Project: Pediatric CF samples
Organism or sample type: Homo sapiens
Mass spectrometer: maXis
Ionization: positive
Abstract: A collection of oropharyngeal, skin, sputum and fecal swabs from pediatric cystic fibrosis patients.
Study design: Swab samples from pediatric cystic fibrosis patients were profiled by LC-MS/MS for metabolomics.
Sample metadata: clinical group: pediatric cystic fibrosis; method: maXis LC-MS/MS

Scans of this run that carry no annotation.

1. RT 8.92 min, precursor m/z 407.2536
mz  rel. int.
136.9997  1000
164.9939  993
283.2596  165
183.0039  158
284.2667  102
155.0097  67
138.0031  59
193.0629  51
118.9878  46
285.2702  44
129.0667  41

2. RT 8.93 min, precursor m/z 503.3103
mz  rel. int.
503.3086  1000
373.1720  517
243.0375  302
213.1102  228
429.2485  222
299.1010  199
430.2314  199
186.9760  170
203.1430  140
231.1188  133
227.0589  131
177.0251  129
309.2885  126
501.3312  120
271.1013  115
473.3620  108
209.1573  105
389.1691  104
215.0352  101
374.1823  98
171.0630  95
316.2113  94
135.0769  92
295.2198  92
501.3878  92
164.9913  90
219.2090  87
101.0402  82

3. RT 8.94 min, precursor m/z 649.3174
mz  rel. int.
337.1028  1000
649.3159  679
309.2757  339
338.1111  194
313.0151  135
593.2540  135
310.2799  106
295.0088  91
595.2729  70
267.0095  67
239.0204  58
133.0845  45
647.4324  42
594.2574  41

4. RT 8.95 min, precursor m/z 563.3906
mz  rel. int.
309.2764  1000
207.1349  526
310.2822  151
207.1012  138
251.1250  136
267.1554  107
208.1346  69
249.1504  64
165.0856  54
561.3680  43

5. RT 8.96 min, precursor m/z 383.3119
mz  rel. int.
383.3086  1000
214.2556  86
240.1449  84
152.0734  79
128.0621  74
91.0493  68
130.0759  65
189.1226  59
233.2295  49

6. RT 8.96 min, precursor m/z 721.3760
mz  rel. int.
721.3746  1000
184.0728  535
337.1018  311
719.4721  158
325.1963  132
164.9269  99
405.2631  96
477.2528  95
719.5256  81
366.1299  80
449.2144  79
718.4598  79
459.3247  77
433.1850  76
665.3098  75
701.4964  75
365.1282  73
197.0796  70
702.5091  70
718.5302  66
719.4003  63
280.2316  62
717.4734  61
143.1048  60
185.0775  60
391.2139  60
531.3781  60
83.0489  59

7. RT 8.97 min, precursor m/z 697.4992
mz  rel. int.
117.0911  1000
423.1298  778
479.1902  679
175.1309  548
309.2772  488
233.1741  406
367.0634  388
291.2149  302
244.1679  291
407.2995  282
679.4584  271
157.1209  229
349.0531  229
389.2500  211
563.3808  210
349.2527  203
523.3845  198
695.4236  197
505.3488  188
310.2766  184
176.1374  183
609.3210  181
186.1199  166
337.1046  165
621.4243  157
251.1835  155
553.2537  155
694.5151  155

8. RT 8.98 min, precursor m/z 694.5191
mz  rel. int.
175.1316  1000
233.1720  985
291.2164  677
117.0901  566
349.2580  512
337.1050  489
309.2787  376
186.1228  355
389.2447  269
157.1018  246
447.2884  244
691.3652  203
157.1236  202
563.3792  198
621.4140  193
465.3402  187
407.2935  184
505.3302  180
118.0934  171
204.1587  168
691.4513  164
692.4999  150
251.1830  140
261.2201  137
231.1547  123
331.2073  122
385.2256  118
159.1422  117

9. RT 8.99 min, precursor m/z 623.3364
mz  rel. int.
621.4054  1000
623.3379  787
313.2329  188
357.2569  153
279.0551  133
521.2711  120
184.0715  119
295.2231  102
235.0318  98
358.2578  90
511.2159  89
185.1205  69
411.3674  67
567.2847  66
331.1824  64
229.1414  61
224.0991  61
314.2314  59
402.2887  55
463.2507  55
287.0402  55
245.2373  53
147.1163  51
447.1916  50
465.3795  48
249.1633  47
285.2597  47
365.1795  46

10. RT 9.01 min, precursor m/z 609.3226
mz  rel. int.
609.3259  1000
327.2251  675
309.2766  665
553.2563  202
497.1932  115
310.2816  105
395.3698  94
507.2527  83
328.2264  82
479.2580  79
413.3754  78
607.4332  66
554.2665  56
405.1892  54
396.3759  47
525.2559  47
151.1101  43
263.0001  42
164.9234  41
414.3808  40
251.1334  38
275.0518  38
465.2045  36
157.1008  32
189.1611  31
256.2080  29
351.1368  28
207.0606  28

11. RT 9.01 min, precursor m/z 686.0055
mz  rel. int.
175.1322  1000
233.1747  487
526.4452  411
157.1214  400
337.1017  310
683.5132  301
115.0739  279
291.2130  268
117.0911  231
505.3274  219
231.1607  213
351.0696  211
337.2738  188
682.5116  177
683.4545  177
282.2765  174
368.0699  169
415.2537  169
411.3682  167
263.1471  159
447.2925  159
108.0893  157
262.0862  151
481.2049  151
401.1940  150
390.7200  149
349.2567  147
425.3076  146

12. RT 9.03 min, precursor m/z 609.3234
mz  rel. int.
327.2266  1000
609.3232  953
309.2762  892
553.2568  368
479.2617  278
328.2246  243
395.3655  232
507.2557  202
413.3806  180
310.2855  151
607.4199  150
554.2595  122
183.1011  100
407.1963  96
480.2650  93
319.2104  83
508.2540  73
251.1183  72
432.3855  65
498.2047  63
497.1902  62
253.1228  61
342.2544  61
329.2383  60
361.2558  58
325.1635  57
396.3576  56
179.9972  56

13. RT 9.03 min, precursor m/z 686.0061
mz  rel. int.
117.0906  1000
175.1317  913
233.1760  850
351.0696  764
291.2159  574
157.1191  564
389.2490  562
115.0736  503
407.2982  457
447.2951  366
327.1972  360
273.2075  293
108.0852  284
683.4734  281
425.1324  278
479.1790  264
367.2820  259
674.4931  253
511.4084  239
683.5348  232
523.3918  231
319.1131  212
89.0624  211
665.3664  204
309.2265  202
253.1922  199
653.4420  197
183.2103  192

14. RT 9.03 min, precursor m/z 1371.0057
mz  rel. int.
1371.0131  1000
175.1302  564
233.1732  522
291.2133  306
117.0952  251
173.1163  208
465.3423  178
349.2625  144
591.3167  118
630.5654  109
217.1827  103
681.9138  100
809.6162  98
215.1568  97
390.2820  94
255.1891  92
1367.6995  85
407.2986  82
698.5044  79
176.1367  78
479.2027  77
711.4293  77
852.5404  76
1270.6626  75
231.1538  73
697.3506  73
768.4523  71
102.0991  70

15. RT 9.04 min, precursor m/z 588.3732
mz  rel. int.
237.0023  1000
255.0125  641
209.0070  500
190.9967  154
311.0740  105
238.0055  88
165.0152  72
256.0181  63
210.0100  46
192.0034  44

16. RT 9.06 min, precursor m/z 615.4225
mz  rel. int.
615.4284  1000
613.4171  583
317.1703  484
337.1038  303
255.0100  190
239.0166  151
151.1168  147
177.1076  123
275.0874  113
267.0156  107
141.1272  102
142.9456  101
164.1505  97
237.0683  92
315.2944  89
169.0337  88
291.2293  86
312.3102  83
233.0798  82
193.0105  77
199.0016  74
229.2114  74
365.1314  73
446.2846  73
600.4272  73
252.9983  72
195.1019  71
281.1730  70

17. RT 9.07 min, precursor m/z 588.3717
mz  rel. int.
237.0016  1000
255.0122  773
209.0066  562
190.9955  211
311.0734  203
238.0049  120
256.0170  82
165.0166  80
305.2463  65
271.0066  50
153.0180  48
149.0592  47
585.4312  46
137.0986  43

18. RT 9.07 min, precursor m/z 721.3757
mz  rel. int.
721.3770  1000
184.0726  111
337.1006  87
719.4819  79
719.4051  74
593.3202  61
719.3539  49
203.1795  46
463.1075  46
718.5727  45
384.1983  44
305.1505  42
520.2803  42
665.3167  42
137.1000  38
262.1140  38
470.2075  37
659.4232  37
326.1997  36
267.1596  35
261.1142  35
229.1566  34
591.2412  34
99.0805  34
717.4391  33
164.0043  32
339.2196  32
531.3219  31

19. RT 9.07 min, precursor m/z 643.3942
mz  rel. int.
643.3904  1000
267.0127  190
313.0135  130
365.1343  106
641.4305  78
297.2767  76
369.0749  64
239.0148  63
337.1007  61
133.0854  55
149.0613  45
341.0895  41
239.1676  41
249.0028  39
285.0228  39
425.1395  36
331.0316  31
153.0961  30
317.1680  28
291.2069  27
277.1132  26
338.1010  26
339.1100  26
323.0757  26
268.0190  26
177.0214  25
276.9904  25
358.3708  23

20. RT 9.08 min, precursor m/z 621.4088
mz  rel. int.
621.4098  1000
337.1064  529
567.2724  224
619.4152  219
239.0156  216
313.2312  210
285.0225  179
393.1992  170
184.0716  129
338.1034  124
267.0872  112
295.0760  108
323.1418  104
303.2152  102
357.2588  102
211.0224  101
258.0243  101
221.0027  99
317.1764  97
81.0704  91
267.1594  91
279.0643  84
257.0239  81
551.3226  75
559.3605  74
437.2356  73
179.1014  72
351.1443  69

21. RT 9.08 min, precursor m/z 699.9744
mz  rel. int.
699.9714  1000
175.1312  668
117.0913  487
423.1271  455
369.0727  394
425.1429  367
447.2907  363
505.3339  354
186.1245  282
233.1754  250
367.0793  217
339.2902  214
611.3359  210
621.4252  201
479.1922  200
563.3772  196
234.1767  180
481.2155  180
349.0624  176
389.2481  171
331.2089  163
291.2161  160
364.2555  148
244.1670  148
448.3025  147
697.5397  147
555.2565  138
215.1558  136

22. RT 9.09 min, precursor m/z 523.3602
mz  rel. int.
523.3553  1000
309.2862  153
521.3218  73
310.2845  62
313.2717  57
155.1030  53
211.0880  46
135.0828  45
228.1293  45
165.0680  42
191.1075  42
247.1535  39
95.0887  38
187.0748  38
209.0775  38
503.3715  37
173.0973  37
233.1169  37
149.1305  36
193.0471  36
181.0730  35
363.1751  35
105.0666  34
133.0973  34
422.1456  34
174.0610  33
237.1072  33
500.3595  32

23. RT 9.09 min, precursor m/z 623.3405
mz  rel. int.
623.3358  1000
621.4125  755
357.2622  131
567.2698  121
337.1025  114
313.2386  99
263.0063  71
314.2430  68
311.2699  68
579.3461  68
279.0616  58
463.2615  58
619.9398  56
249.1243  54
349.2285  50
493.2088  49
281.2433  49
565.2800  48
620.4663  48
313.1907  47
552.2706  47
522.2784  46
293.1163  44
309.2870  44
338.0916  44
393.1993  44
269.1368  44
568.2568  43

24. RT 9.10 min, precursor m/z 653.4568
mz  rel. int.
337.1032  1000
651.3347  532
338.1047  187
651.4131  94
203.1283  88
261.1704  67
653.4509  64
651.4767  55
117.0931  42

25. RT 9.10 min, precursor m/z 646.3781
mz  rel. int.
643.3885  1000
644.3942  408
365.1327  285
267.0135  243
643.4713  219
249.0007  197
285.0228  177
644.4825  164
313.0143  153
337.1005  123
268.0180  122
264.9983  113
267.0518  103
249.9991  96
366.1423  90
283.0084  87
295.0775  81
115.0781  78
545.2841  78
199.1254  70
323.0725  70
193.0190  64
525.3224  62
190.0533  62
339.1180  62
81.0827  61
296.1864  60
642.9440  60

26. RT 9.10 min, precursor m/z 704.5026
mz  rel. int.
365.1343  1000
687.4774  574
377.3238  377
701.4669  359
369.0764  304
184.0709  302
425.1340  234
688.4853  215
339.2870  214
366.1376  194
702.4313  186
481.2019  178
702.4944  174
611.3359  163
555.2832  154
368.0663  132
351.0695  129
195.1236  128
337.1153  123
704.4937  117
447.2843  114
244.1710  109
157.1204  107
547.3221  105
271.2565  103
370.0919  103
482.2072  101
115.0730  96

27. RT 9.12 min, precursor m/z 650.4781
mz  rel. int.
337.1041  1000
338.1086  189
647.4222  78
365.1355  64
261.1729  57
648.3517  43
648.4144  41

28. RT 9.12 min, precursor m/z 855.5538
mz  rel. int.
855.5468  1000
851.4346  210
283.2564  155
699.4670  152
264.8433  141
853.4398  140
511.3222  108
853.5254  102
853.5829  93
115.0714  91
291.2022  88
323.0479  84
377.1846  83
851.6266  80
471.2969  79
151.1095  78
706.5742  78
211.1324  74
478.3683  73
143.1016  73
175.1317  73
334.2039  73
653.7343  72
144.0752  71
351.2616  71
285.1487  70
423.3713  70
427.2067  70

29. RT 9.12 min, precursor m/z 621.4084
mz  rel. int.
621.4115  1000
619.4194  369
313.2330  235
357.2610  180
393.1975  172
323.2912  152
567.2800  136
185.1183  108
151.1089  106
365.1325  99
481.2540  97
369.1540  89
440.3961  88
133.0962  87
337.1069  78
603.3848  75
279.1924  72
437.2321  72
282.0668  70
235.0337  70
293.2041  70
139.0693  69
289.1454  68
247.2064  67
233.1554  66
228.1664  65
349.1636  65
193.0129  64

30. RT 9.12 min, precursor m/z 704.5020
mz  rel. int.
365.1378  1000
425.1478  621
377.3271  537
184.0717  514
701.4442  482
351.0724  473
369.0780  468
339.2885  448
687.4746  356
195.1202  346
702.4400  344
117.0903  315
481.1982  299
555.2719  291
702.5500  251
366.1476  228
421.2818  190
204.1524  187
325.1920  176
359.3094  168
688.4791  165
426.1444  161
679.4495  161
564.5221  158
244.1761  154
233.1790  151
291.2221  149
322.2470  139
